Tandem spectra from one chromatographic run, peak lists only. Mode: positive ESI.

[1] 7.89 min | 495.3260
89.0604: 23
124.0850: 4
133.0867: 26
134.0857: 4
177.1049: 4
221.1365: 4
311.2923: 93
312.2985: 26
492.5567: 5
495.3243: 100

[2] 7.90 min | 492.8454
89.0612: 22
95.0734: 7
97.0987: 6
99.0846: 5
99.1190: 7
107.0692: 5
133.0855: 22
155.0989: 6
163.1470: 7
199.1715: 11
213.0723: 8
267.2648: 12
276.1419: 7
283.1808: 8
297.2785: 15
311.2946: 100
312.3020: 18
315.1913: 5
353.2372: 6
417.2611: 6
462.7482: 5
465.2630: 5

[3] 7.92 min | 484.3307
81.0325: 12
85.0990: 6
89.0577: 11
95.0879: 7
109.1044: 14
113.1341: 7
122.0667: 7
123.1172: 7
133.0790: 6
138.1371: 6
188.1139: 10
203.1069: 6
311.2948: 100
312.2697: 11
312.2980: 31
312.7499: 10
346.9341: 7
373.9214: 9
381.4359: 6
433.2646: 8
481.3523: 18
482.3684: 7

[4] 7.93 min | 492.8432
89.0583: 14
98.9824: 15
111.1163: 9
133.0899: 14
134.0941: 9
165.1244: 8
173.0231: 11
199.1237: 8
219.1246: 8
278.8032: 6
283.2672: 7
297.2845: 6
309.2830: 10
310.7132: 7
311.2938: 100
312.2981: 21
351.2015: 10
373.3176: 8
429.3648: 8
433.3349: 8
488.0200: 11
490.7889: 7

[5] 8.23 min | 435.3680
81.0708: 6
88.0460: 5
98.9846: 100
99.1176: 6
116.9932: 12
130.0999: 5
133.0855: 6
136.0573: 4
153.0746: 5
179.0047: 7
180.9731: 5
197.0130: 7
229.0061: 6
230.9949: 4
265.0935: 4
311.1969: 6
311.2930: 43
312.2935: 8
419.3818: 9
432.3508: 5
433.1727: 6
433.2998: 24

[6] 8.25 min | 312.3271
83.0828: 3
99.1155: 4
209.1137: 3
215.9297: 4
225.0216: 3
266.0979: 4
269.2999: 3
270.1808: 2
270.2784: 12
275.2639: 3
293.2698: 4
310.3087: 3
312.3278: 100

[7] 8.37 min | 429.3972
81.0708: 7
109.1003: 100
110.1028: 8
123.0799: 6
127.1105: 16
145.1282: 5
151.1453: 5
167.0740: 6
231.0088: 4
301.2458: 4
393.3725: 21
394.3848: 10
411.3814: 21
427.3049: 17

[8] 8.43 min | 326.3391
76.0405: 5
84.0798: 6
95.0835: 8
98.9853: 7
123.0780: 7
151.1547: 13
238.8758: 6
269.1312: 5
270.3226: 6
284.2961: 84
285.2956: 12
291.0616: 7
309.2805: 6
310.3076: 13
311.1739: 5
324.3203: 6
324.3691: 8
326.3437: 100

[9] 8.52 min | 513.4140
89.0634: 3
100.0754: 2
117.0912: 2
157.1126: 2
195.1438: 3
251.0453: 2
256.2625: 5
257.2564: 3
264.2658: 2
271.1506: 3
283.2636: 4
373.9328: 3
465.3825: 2
466.4048: 2
469.3502: 5
506.5728: 2
508.1058: 2
509.5107: 2
510.5716: 4
511.3646: 38
511.5991: 3
513.4156: 100

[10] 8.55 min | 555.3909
86.0605: 6
91.0736: 5
102.9280: 6
117.0920: 7
119.0873: 5
123.1140: 6
144.0992: 4
160.1245: 5
186.1260: 5
227.2012: 4
233.1727: 6
268.2550: 5
281.2732: 7
289.2105: 10
297.2861: 4
298.2739: 4
312.9989: 5
371.1036: 5
473.4260: 4
495.3860: 4
552.5629: 4
555.3862: 100

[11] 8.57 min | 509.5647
77.0614: 53
133.9732: 38
142.9379: 35
146.1126: 49
160.1447: 40
163.0869: 37
175.1418: 82
185.1609: 53
204.1555: 50
227.1798: 57
227.1987: 100
249.9401: 37
256.2614: 88
271.3224: 38
274.2794: 37
281.2997: 37
285.1915: 46
298.3114: 38
311.2966: 38
367.2679: 82
377.7873: 53
507.3389: 44

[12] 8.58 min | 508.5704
87.0422: 29
108.0833: 52
117.0960: 53
127.0167: 49
158.1528: 33
159.1225: 48
175.1352: 42
226.2152: 30
233.1795: 33
239.1407: 33
256.2664: 89
262.1976: 47
279.2532: 41
284.2927: 100
311.3112: 29
312.3049: 48
340.3569: 32
368.3872: 29
376.2084: 29
380.1375: 26
487.4180: 44
505.3310: 32

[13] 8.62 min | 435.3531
98.9847: 100
99.1183: 4
116.9949: 11
197.0097: 4
433.2995: 10

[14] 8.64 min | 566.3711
87.0429: 10
140.9611: 12
159.0993: 9
161.1269: 11
175.1364: 13
226.2560: 13
227.2009: 53
228.2065: 18
265.9378: 11
282.2795: 43
283.2897: 14
291.2920: 10
300.2924: 9
309.3116: 12
310.3087: 55
310.3497: 12
322.2108: 9
329.2432: 9
524.3849: 10
550.5381: 18
563.4052: 14
566.3740: 100

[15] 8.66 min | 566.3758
108.0888: 7
117.0552: 6
132.0997: 6
177.1104: 5
199.1653: 6
227.1778: 15
227.1971: 18
251.0733: 6
281.2921: 16
282.1878: 8
282.2784: 11
284.2684: 12
299.3135: 10
309.3176: 5
310.3138: 54
311.3100: 7
327.3357: 9
464.2566: 6
563.3651: 12
563.8919: 9
564.3581: 9
566.3725: 100

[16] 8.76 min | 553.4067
81.0711: 6
87.0417: 9
111.1169: 6
115.0765: 5
161.1342: 7
186.1243: 6
206.9608: 5
224.0206: 5
244.1698: 5
264.2424: 6
268.2302: 5
282.2713: 7
296.2599: 5
357.0658: 5
401.2574: 5
411.7282: 6
464.2795: 7
550.6208: 29
551.3685: 8
551.5341: 7
551.6418: 6
553.4106: 100

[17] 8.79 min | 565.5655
108.0869: 10
117.0900: 20
133.0822: 9
175.1362: 7
201.1481: 9
205.1983: 9
233.1738: 9
280.2615: 8
281.2957: 24
282.2814: 100
282.3172: 9
283.2833: 15
291.2180: 9
299.3058: 12
309.3265: 18
310.3125: 55
311.2878: 22
327.3326: 12
328.3403: 10
438.1520: 7
562.3150: 9
565.5731: 64

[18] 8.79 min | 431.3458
98.9856: 63
149.1036: 32
151.0738: 42
164.9849: 47
165.0604: 32
165.0912: 100
167.0695: 91
179.0020: 31
185.0970: 36
189.0765: 29
191.1828: 25
194.9939: 35
196.9716: 55
198.0106: 22
198.9876: 37
199.1110: 23
213.0079: 37
214.9850: 25
221.1122: 43
231.0222: 25
429.2867: 23
429.3308: 40

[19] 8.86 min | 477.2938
98.9852: 100
99.9882: 8
100.9872: 7
116.9975: 18
136.0392: 8
195.1205: 7
251.0464: 10
253.0416: 12
254.0391: 9
257.2477: 8
267.1726: 6
309.0989: 27
311.2851: 7
365.1544: 22
366.1721: 10
415.3149: 6
421.2423: 22
421.2812: 10
422.2402: 16
435.3618: 7
436.3609: 11
475.2939: 13

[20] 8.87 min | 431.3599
85.0993: 14
98.9848: 100
139.0758: 13
145.1020: 12
151.0690: 25
161.0654: 13
165.0451: 12
165.0923: 28
166.0927: 10
167.0718: 66
173.0963: 12
181.0857: 12
189.0907: 12
190.9046: 12
191.1114: 13
207.1122: 10
216.0959: 12
251.0808: 12
291.1934: 11
357.2819: 10
429.2825: 26
429.3233: 20

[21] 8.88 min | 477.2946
80.9752: 10
95.0911: 8
98.9841: 100
117.0903: 7
127.1493: 6
223.1134: 6
237.1862: 5
251.0423: 7
253.0447: 13
267.1630: 16
283.2664: 6
307.1116: 7
308.1061: 6
363.1600: 6
364.1734: 6
365.1605: 16
421.2240: 13
422.2296: 6
435.3597: 10
474.2706: 6
474.3126: 12
475.3790: 7

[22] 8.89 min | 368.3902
279.2730: 8
313.2919: 6
355.0723: 6
364.2667: 5
366.3568: 9
366.4256: 9
368.3848: 100

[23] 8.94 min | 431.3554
98.9839: 48
125.0942: 5
137.0592: 10
145.0668: 4
147.0806: 6
151.0785: 6
161.0612: 5
163.1107: 4
167.0040: 4
167.0701: 34
168.0741: 5
189.0943: 6
202.1008: 4
203.1029: 9
207.1057: 4
217.1108: 5
235.1338: 5
277.1750: 6
414.3434: 7
429.2269: 5
429.2916: 25
431.3516: 100

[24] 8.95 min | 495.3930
98.9850: 100
99.0808: 15
117.0951: 10
187.0393: 15
222.8660: 7
229.0457: 6
242.2931: 11
259.1502: 7
267.1718: 15
311.2974: 7
331.2137: 7
341.0301: 7
433.2466: 6
435.2974: 7
435.3643: 6
436.3586: 6
451.3651: 10
453.3311: 13
454.3181: 14
457.3647: 9
488.0914: 8
492.4424: 7

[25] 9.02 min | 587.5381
87.0420: 100
101.0491: 57
108.0825: 70
115.0761: 50
173.1044: 81
175.1346: 48
201.1241: 59
213.1507: 76
233.1719: 56
243.0718: 65
244.1687: 50
255.2311: 74
256.2671: 56
343.1533: 61
365.1946: 56
476.8666: 54
493.7580: 57
546.2079: 46
557.9901: 50
564.9102: 48
584.4816: 65
585.3958: 93

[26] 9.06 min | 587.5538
87.0461: 7
101.0584: 6
175.1327: 8
186.1248: 8
207.1216: 6
227.1974: 5
283.2649: 6
285.8107: 7
287.0510: 7
298.7092: 7
313.1950: 6
348.2504: 6
352.2510: 8
363.0599: 8
366.2643: 7
367.9979: 7
376.2812: 10
393.2446: 6
528.3970: 6
531.2486: 10
585.3971: 9
587.5516: 100

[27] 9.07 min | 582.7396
81.0345: 25
87.0458: 14
115.0791: 13
117.0889: 25
175.1299: 14
186.1238: 21
200.0962: 12
227.1979: 18
228.2125: 15
230.1421: 12
247.8283: 15
273.1935: 22
296.2528: 13
311.1931: 12
313.2022: 22
325.3018: 18
563.5518: 17
579.5367: 36
580.3924: 100
580.4758: 13
580.5438: 24
580.8866: 17

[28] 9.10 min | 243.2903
85.1037: 46
207.0992: 16
226.0708: 7
228.9104: 12
243.2877: 100

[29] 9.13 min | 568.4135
117.0917: 6
175.1331: 8
281.2964: 12
282.2806: 66
283.2832: 15
299.3054: 16
300.3090: 4
309.3268: 12
310.3106: 61
311.3133: 24
327.3363: 17
565.5665: 100
566.5698: 43

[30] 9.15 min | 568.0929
281.2953: 19
282.2807: 99
283.2821: 22
299.3065: 18
300.3075: 5
309.3287: 15
310.3106: 100
311.3152: 31
312.3194: 4
327.3354: 14
328.3393: 5
565.5681: 83
566.5743: 36

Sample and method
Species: Homo sapiens
Acquired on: maXis
Study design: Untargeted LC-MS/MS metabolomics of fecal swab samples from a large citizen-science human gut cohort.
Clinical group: unhealthy (not otherwise specified)
Material: feces
Extract: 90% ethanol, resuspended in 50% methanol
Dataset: AmericanGut3K dataset
Accession: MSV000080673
